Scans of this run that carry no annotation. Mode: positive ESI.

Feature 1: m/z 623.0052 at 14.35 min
strong (> 33 %) at m/z 477.9884, 540.0043.
medium (8–33 %) at m/z 290.9234, 291.9397, 331.9519, 351.9556, 393.9700, 413.9735, 415.9691, 416.9533, 455.9877, 475.9917, 541.0068, 558.0136.

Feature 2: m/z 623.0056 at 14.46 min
strong (> 33 %) at m/z 477.9881, 540.0062, 558.0170.
medium (8–33 %) at m/z 331.9518, 351.9571, 393.9700, 413.9746, 415.9722, 455.9898, 475.9921, 541.0060.
weak (≤ 8 %) at m/z 125.9903, 289.9406, 457.9858.

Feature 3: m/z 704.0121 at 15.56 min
strong (> 33 %) at m/z 644.0096.
medium (8–33 %) at m/z 147.0028, 329.9252, 622.0209, 645.0099.
weak (≤ 8 %) at m/z 232.0089, 333.1709, 374.3649, 495.1326, 542.7594, 543.7502, 546.7350, 560.7618, 570.3578.

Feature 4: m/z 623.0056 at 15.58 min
strong (> 33 %) at m/z 477.9881, 540.0047.
medium (8–33 %) at m/z 331.9518, 351.9575, 393.9683, 413.9744, 415.9715, 455.9856, 475.9921, 541.0103, 558.0159.
weak (≤ 8 %) at m/z 269.9364, 289.9415, 457.9829.

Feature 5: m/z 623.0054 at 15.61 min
strong (> 33 %) at m/z 477.9893, 540.0055, 558.0161.
medium (8–33 %) at m/z 289.9410, 331.9510, 351.9597, 393.9691, 413.9743, 415.9715, 455.9868, 475.9941, 541.0109.
weak (≤ 8 %) at m/z 269.9372, 290.9251.

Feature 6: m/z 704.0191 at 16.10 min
strong (> 33 %) at m/z 644.0098.
medium (8–33 %) at m/z 622.0298, 645.0168.
weak (≤ 8 %) at m/z 161.0127, 199.0389, 486.7419, 522.2802, 528.2746, 573.3008, 577.5539, 610.7767, 623.0295, 632.3160, 636.2973.

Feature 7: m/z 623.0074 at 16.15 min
strong (> 33 %) at m/z 477.9874, 540.0038, 558.0139.
medium (8–33 %) at m/z 289.9398, 331.9533, 351.9599, 393.9695, 413.9736, 415.9713, 455.9888, 475.9920, 541.0117.
weak (≤ 8 %) at m/z 291.9388, 395.9646.

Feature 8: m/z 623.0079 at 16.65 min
strong (> 33 %) at m/z 477.9870, 540.0038, 558.0150.
medium (8–33 %) at m/z 331.9501, 351.9563, 393.9672, 413.9743, 415.9708, 455.9847, 475.9893, 541.0039.
weak (≤ 8 %) at m/z 269.9365, 289.9402, 457.9782.

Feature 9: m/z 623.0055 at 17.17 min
strong (> 33 %) at m/z 477.9873, 540.0057, 558.0168.
medium (8–33 %) at m/z 331.9526, 351.9581, 393.9694, 413.9754, 415.9689, 455.9879, 475.9923, 541.0091.
weak (≤ 8 %) at m/z 289.9424, 457.9809, 478.9880.

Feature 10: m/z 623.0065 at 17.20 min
strong (> 33 %) at m/z 477.9904, 540.0073.
medium (8–33 %) at m/z 289.9407, 331.9533, 393.9707, 413.9767, 415.9717, 455.9880, 475.9981, 541.0102, 558.0182.
weak (≤ 8 %) at m/z 351.9669, 353.9552, 457.9854.

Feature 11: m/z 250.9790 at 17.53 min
strong (> 33 %) at m/z 194.9392, 212.9453.
medium (8–33 %) at m/z 130.9238, 132.9376, 149.9089, 164.0534, 166.9411, 176.9286, 177.9259, 184.9559, 192.9477, 195.9391, 204.9351, 226.9542.

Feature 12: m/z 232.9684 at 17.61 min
strong (> 33 %) at m/z 130.9216, 166.9454, 212.9494.
medium (8–33 %) at m/z 132.9350, 148.9365, 149.9040, 158.9295, 164.9465, 167.9153, 176.9275, 184.9515, 194.9353, 203.9347, 204.9386.

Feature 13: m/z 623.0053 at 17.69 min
strong (> 33 %) at m/z 477.9883, 540.0056, 558.0164.
medium (8–33 %) at m/z 331.9512, 351.9565, 393.9686, 413.9765, 415.9720, 455.9863, 475.9929, 541.0048.
weak (≤ 8 %) at m/z 289.9409, 291.9336, 457.9835.

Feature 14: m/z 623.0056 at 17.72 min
strong (> 33 %) at m/z 477.9878, 540.0065, 558.0167.
medium (8–33 %) at m/z 331.9512, 351.9604, 393.9700, 413.9756, 415.9694, 455.9870, 475.9928, 541.0068.
weak (≤ 8 %) at m/z 269.9370, 289.9403, 457.9805.

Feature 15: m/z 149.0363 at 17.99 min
strong (> 33 %) at m/z 115.0010, 133.0120.
medium (8–33 %) at m/z 115.9662, 116.0045, 116.9969, 121.9782, 130.9241, 131.0415, 134.0117, 135.0051.
weak (≤ 8 %) at m/z 100.9535, 104.9824, 105.0317, 122.9777.

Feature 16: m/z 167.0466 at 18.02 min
strong (> 33 %) at m/z 133.0100, 151.0213.
medium (8–33 %) at m/z 134.0111, 149.0412.
weak (≤ 8 %) at m/z 98.0541, 102.9615, 104.0526, 106.0628, 107.0604, 114.9990, 122.9894, 135.0156, 139.1285, 156.9968.

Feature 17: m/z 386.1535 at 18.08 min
strong (> 33 %) at m/z 250.1525.
medium (8–33 %) at m/z 233.1245, 251.1558.
weak (≤ 8 %) at m/z 98.0950, 150.9385, 158.0809, 173.1309, 225.9673, 234.1286, 252.1583, 257.1468, 289.0901, 305.1413, 354.2078.

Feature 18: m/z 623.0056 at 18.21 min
strong (> 33 %) at m/z 477.9886, 540.0051, 558.0154.
medium (8–33 %) at m/z 289.9404, 331.9519, 351.9583, 393.9697, 413.9758, 415.9721, 455.9870, 457.9821, 475.9929, 541.0107.
weak (≤ 8 %) at m/z 373.9608.

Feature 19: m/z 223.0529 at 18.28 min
strong (> 33 %) at m/z 207.0289.
medium (8–33 %) at m/z 113.9603, 143.0987, 157.0473, 177.9468, 182.1863, 182.9533, 185.8820, 187.8546, 191.0017, 198.9549, 209.0045, 221.0370, 221.1964.

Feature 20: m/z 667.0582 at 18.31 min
strong (> 33 %) at m/z 622.0275.
medium (8–33 %) at m/z 540.0120, 623.0353.
weak (≤ 8 %) at m/z 475.9900, 477.9930.

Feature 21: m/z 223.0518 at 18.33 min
strong (> 33 %) at m/z 202.9645, 207.0320, 209.0083.
medium (8–33 %) at m/z 130.9411, 141.9436, 153.9593, 165.0527, 181.0998, 182.2215, 183.7961, 190.9958, 207.0945, 208.0283, 221.0950.

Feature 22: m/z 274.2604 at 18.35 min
strong (> 33 %) at m/z 256.2581.
medium (8–33 %) at m/z 106.0345, 109.1008, 135.0813, 145.0669, 150.1024, 153.0904, 166.9297, 198.0120, 205.1278, 230.2400, 257.2601, 268.2026, 272.2358.

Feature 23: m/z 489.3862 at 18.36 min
strong (> 33 %) at m/z 444.3474, 445.3591.
medium (8–33 %) at m/z 446.3338, 446.3611.
weak (≤ 8 %) at m/z 142.0768, 262.0906, 263.9305, 279.1891, 337.3617, 357.0748, 426.3614, 442.3417, 443.8320, 467.1850.

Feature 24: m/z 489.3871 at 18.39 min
strong (> 33 %) at m/z 444.3478, 445.3491.
medium (8–33 %) at m/z 95.0843, 153.0593, 188.9862, 289.1451, 296.6926, 298.9590, 426.3284, 446.3452.
weak (≤ 8 %) at m/z 136.0583, 140.0733, 327.0966, 428.1769.

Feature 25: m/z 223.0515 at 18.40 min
strong (> 33 %) at m/z 190.9980, 207.0289, 209.0082.
medium (8–33 %) at m/z 118.0658, 130.9385, 139.0704, 155.9735, 169.9572, 180.9178, 189.0134, 191.9993, 193.0071, 208.0280, 210.0165.

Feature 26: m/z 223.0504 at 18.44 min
strong (> 33 %) at m/z 207.0301, 208.0323, 209.0091.
medium (8–33 %) at m/z 128.9474, 132.9532, 164.1042, 165.1333, 178.9606, 180.0130, 190.9989, 191.0327, 191.9962, 207.0955, 209.0438.

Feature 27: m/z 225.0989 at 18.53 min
strong (> 33 %) at m/z 207.0308, 208.0334, 209.0071.
medium (8–33 %) at m/z 109.0598, 139.9992, 141.9245, 159.9401, 169.9711, 182.1931, 186.0981, 189.1686, 190.9977, 192.0019, 210.0084.

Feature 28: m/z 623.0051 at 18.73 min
strong (> 33 %) at m/z 477.9872, 540.0073, 558.0179.
medium (8–33 %) at m/z 331.9531, 351.9594, 393.9693, 413.9743, 415.9716, 455.9844, 457.9819, 475.9929, 541.0092.
weak (≤ 8 %) at m/z 373.9629, 559.0223.

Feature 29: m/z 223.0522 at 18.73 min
strong (> 33 %) at m/z 191.0022, 207.0304, 209.0105.
medium (8–33 %) at m/z 118.9934, 133.0948, 149.0413, 208.0278, 210.0043.
weak (≤ 8 %) at m/z 114.9395, 148.1119, 156.9315, 209.9474, 210.9877, 221.1047.

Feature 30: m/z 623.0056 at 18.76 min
strong (> 33 %) at m/z 477.9875, 540.0059.
medium (8–33 %) at m/z 289.9417, 331.9506, 351.9594, 353.9539, 393.9685, 413.9742, 415.9723, 455.9845, 475.9941, 541.0060, 558.0172.
weak (≤ 8 %) at m/z 478.9883.

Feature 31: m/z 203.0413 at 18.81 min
strong (> 33 %) at m/z 185.0390, 186.0473.
medium (8–33 %) at m/z 125.0038, 187.0504.
weak (≤ 8 %) at m/z 109.0068, 111.0013, 125.0793, 128.9437, 153.0647, 154.0744, 161.0973, 169.0874, 171.0244, 188.0521.

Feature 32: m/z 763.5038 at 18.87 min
strong (> 33 %) at m/z 109.0693, 110.0636, 117.0875, 119.9579, 211.1202, 249.1084, 288.1976, 315.9725, 367.0734, 379.8598, 474.8743, 517.2593, 691.2985, 726.4314.

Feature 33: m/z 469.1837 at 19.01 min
strong (> 33 %) at m/z 115.0730, 151.0719, 208.2095, 305.2458, 314.1900, 323.0520, 325.0434, 326.9726, 337.1414, 349.0182, 389.2387, 423.2055, 427.2222, 466.2449.

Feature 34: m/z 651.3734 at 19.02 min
strong (> 33 %) at m/z 615.4214, 616.4307.
medium (8–33 %) at m/z 617.4343.
weak (≤ 8 %) at m/z 124.9509, 139.9451, 152.0525, 163.1021, 267.1738, 272.1600, 283.2477, 317.1319, 319.2223, 321.2294, 431.2507.

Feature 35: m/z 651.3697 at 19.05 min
strong (> 33 %) at m/z 615.4257, 616.4274.
weak (≤ 8 %) at m/z 103.1192, 133.0985, 165.0242, 195.0629, 333.1609, 334.2532, 395.3659, 396.3621, 499.2619, 561.9869, 585.2245, 617.4346.

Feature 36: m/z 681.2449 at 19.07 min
strong (> 33 %) at m/z 591.2761.
medium (8–33 %) at m/z 153.0989, 175.1063, 186.1157, 229.0514, 259.2026, 545.2470, 589.2709, 592.2891, 635.2631, 636.2735, 663.2307, 677.3940, 679.4763.

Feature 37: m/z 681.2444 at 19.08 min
strong (> 33 %) at m/z 591.2769, 592.2708, 635.2788, 679.4632.
medium (8–33 %) at m/z 173.0792, 176.0675, 177.1062, 239.1457, 287.1501, 505.3254, 533.5045, 551.7151, 563.3770, 662.9467.

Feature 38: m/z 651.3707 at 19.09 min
strong (> 33 %) at m/z 615.4216, 616.4224.
medium (8–33 %) at m/z 617.4332.
weak (≤ 8 %) at m/z 111.1167, 115.0741, 124.0782, 160.1221, 269.1769, 335.2177, 395.3606, 396.3663, 413.3829, 569.1952, 615.5273.

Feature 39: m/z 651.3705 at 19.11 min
strong (> 33 %) at m/z 615.4210, 616.4261.
medium (8–33 %) at m/z 617.4226.
weak (≤ 8 %) at m/z 133.0858, 203.0466, 265.1516, 283.2403, 395.3635, 396.3673, 413.3790, 610.7518, 615.3190, 628.6462, 648.4284.

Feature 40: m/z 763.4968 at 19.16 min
strong (> 33 %) at m/z 109.0757, 131.0897, 168.1082, 173.0950, 175.1278, 193.1453, 233.1795, 248.1859, 308.1611, 505.3121, 563.3741, 737.5040, 760.4935, 761.5025.

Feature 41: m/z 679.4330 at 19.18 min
strong (> 33 %) at m/z 677.4481.
medium (8–33 %) at m/z 102.0645, 115.0746, 117.0915, 124.0822, 136.0594, 175.1292, 177.1106, 205.1427, 287.1551, 496.3212, 496.8408, 511.3185, 545.8783.

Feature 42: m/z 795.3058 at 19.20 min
strong (> 33 %) at m/z 117.0902, 124.0795, 146.0896, 153.1002, 168.1093, 175.1085, 233.1724, 309.0624, 359.0330, 373.1777, 421.0404, 563.4006, 705.3490, 749.3758.

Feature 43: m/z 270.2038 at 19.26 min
strong (> 33 %) at m/z 167.1187, 168.1009, 225.1584.
medium (8–33 %) at m/z 124.0968, 169.0854, 171.0787, 207.1507, 208.1395, 210.1166, 226.1425.
weak (≤ 8 %) at m/z 109.1000, 179.1246, 225.1159, 225.2307.

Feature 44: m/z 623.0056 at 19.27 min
strong (> 33 %) at m/z 477.9876, 540.0055, 558.0154.
medium (8–33 %) at m/z 289.9381, 331.9540, 351.9583, 393.9672, 413.9723, 415.9705, 455.9827, 475.9917, 541.0063.
weak (≤ 8 %) at m/z 269.9352, 353.9545.

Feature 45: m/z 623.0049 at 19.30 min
strong (> 33 %) at m/z 477.9872, 540.0045.
medium (8–33 %) at m/z 331.9555, 351.9589, 393.9697, 413.9777, 415.9717, 455.9870, 475.9934, 541.0095, 558.0164.
weak (≤ 8 %) at m/z 186.9628, 269.9350, 289.9387.

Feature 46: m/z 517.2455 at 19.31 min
strong (> 33 %) at m/z 499.2574.
medium (8–33 %) at m/z 206.0419, 445.2721, 471.2552, 473.2749, 480.2686, 500.2550.
weak (≤ 8 %) at m/z 180.9977, 224.1441, 301.6988, 351.2476, 356.1176, 457.2467, 474.2682.

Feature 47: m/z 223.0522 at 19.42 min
strong (> 33 %) at m/z 190.9981, 207.0296, 209.0107.
medium (8–33 %) at m/z 95.0241, 96.9371, 126.0616, 151.0527, 178.1571, 190.9659, 198.8790, 208.0355, 208.1179, 210.0101, 211.0119.

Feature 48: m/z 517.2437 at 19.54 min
strong (> 33 %) at m/z 473.2717, 499.2567, 500.2666.
medium (8–33 %) at m/z 137.0668, 143.1162, 231.0316, 391.3370, 455.2555, 457.2481, 471.2560, 474.2941, 481.2398, 501.2633, 515.3945.

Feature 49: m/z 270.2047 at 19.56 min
strong (> 33 %) at m/z 168.1003, 225.1594.
medium (8–33 %) at m/z 140.1042, 154.0775, 167.1163, 169.1042, 179.1170, 226.1422, 227.1486.
weak (≤ 8 %) at m/z 100.0571, 152.1095, 196.1432, 229.1226, 230.1396.

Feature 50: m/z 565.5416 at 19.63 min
strong (> 33 %) at m/z 282.2762, 299.3041, 310.3079.
medium (8–33 %) at m/z 229.0452, 283.2816, 309.3232, 311.3085, 327.3342.
weak (≤ 8 %) at m/z 95.0808, 209.0858, 248.1730, 267.0016, 328.3400, 563.5771.

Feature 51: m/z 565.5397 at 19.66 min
strong (> 33 %) at m/z 282.2769, 310.3105.
medium (8–33 %) at m/z 109.1073, 281.2834, 283.2858, 299.3085, 309.3233, 311.3207, 327.3364, 521.2070, 563.3692.
weak (≤ 8 %) at m/z 140.0513, 347.2820, 559.0846.

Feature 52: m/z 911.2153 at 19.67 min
strong (> 33 %) at m/z 101.0532, 117.0884, 131.0885, 175.1171, 197.1256, 233.1752, 380.2564, 554.0225, 641.4326, 679.4506, 737.4843, 737.5220, 908.6989, 909.4209.

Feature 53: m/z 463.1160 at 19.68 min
strong (> 33 %) at m/z 207.0292, 223.0529, 225.0423, 281.0488, 299.0624.
medium (8–33 %) at m/z 167.0524, 209.0051, 224.0615, 226.0426, 266.9984, 284.0303, 300.0611, 301.0426, 355.0542.

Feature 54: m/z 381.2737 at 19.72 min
strong (> 33 %) at m/z 291.1646, 336.2242, 381.2790.
medium (8–33 %) at m/z 109.0155, 112.0726, 180.0923, 225.1507, 234.1081, 235.1032, 263.1519, 279.1588, 292.1671, 293.1870, 337.2257.

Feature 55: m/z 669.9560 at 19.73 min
strong (> 33 %) at m/z 168.1017, 173.1445, 177.1066, 185.1350, 233.1725, 505.3434, 621.4048, 647.5262, 666.9707, 667.4674, 667.7990.
medium (8–33 %) at m/z 190.1316, 233.1889, 496.3517.

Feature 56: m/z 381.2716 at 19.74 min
strong (> 33 %) at m/z 234.1173, 279.1742, 291.1745, 336.2278.
medium (8–33 %) at m/z 126.0877, 132.9710, 231.1384, 235.1227, 236.1214, 263.1280, 292.1747, 293.1967, 322.1862, 326.2344.

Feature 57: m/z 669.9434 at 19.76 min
strong (> 33 %) at m/z 102.0689, 117.0916, 124.0781, 173.1488, 174.1564, 177.1187, 429.2814, 447.2780, 563.3828, 583.3935, 604.4157, 667.4193, 667.6970, 667.8002.

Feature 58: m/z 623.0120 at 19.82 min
strong (> 33 %) at m/z 477.9901, 540.0054, 558.0152.
medium (8–33 %) at m/z 331.9521, 351.9583, 393.9694, 413.9738, 415.9690, 455.9868, 475.9913, 541.0116.
weak (≤ 8 %) at m/z 269.9364, 289.9409, 457.9831.

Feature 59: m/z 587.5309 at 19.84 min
strong (> 33 %) at m/z 137.0962, 168.0284, 173.0785, 177.0862, 179.0940, 190.0478, 215.1169, 263.0480, 278.2223, 295.2266, 323.3055, 503.2964, 584.2823, 585.4779.

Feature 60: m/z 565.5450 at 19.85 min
strong (> 33 %) at m/z 282.2803, 310.3109.
medium (8–33 %) at m/z 281.2950, 283.2816, 299.2997, 309.3275, 311.3162, 327.3355.
weak (≤ 8 %) at m/z 300.3033, 312.3136, 328.3366, 521.2629, 531.1780, 547.5625.

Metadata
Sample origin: Pseudoalteromonas sp.
MS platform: maXis
Strain: CO325X
Extract: ethyl acetate
Medium: M1 agar
Treatment: monoculture (no partner)
Study: Pseudoalteromonas sp. genome mining.
Tags: Pseudoalteromonas PKS NRPS
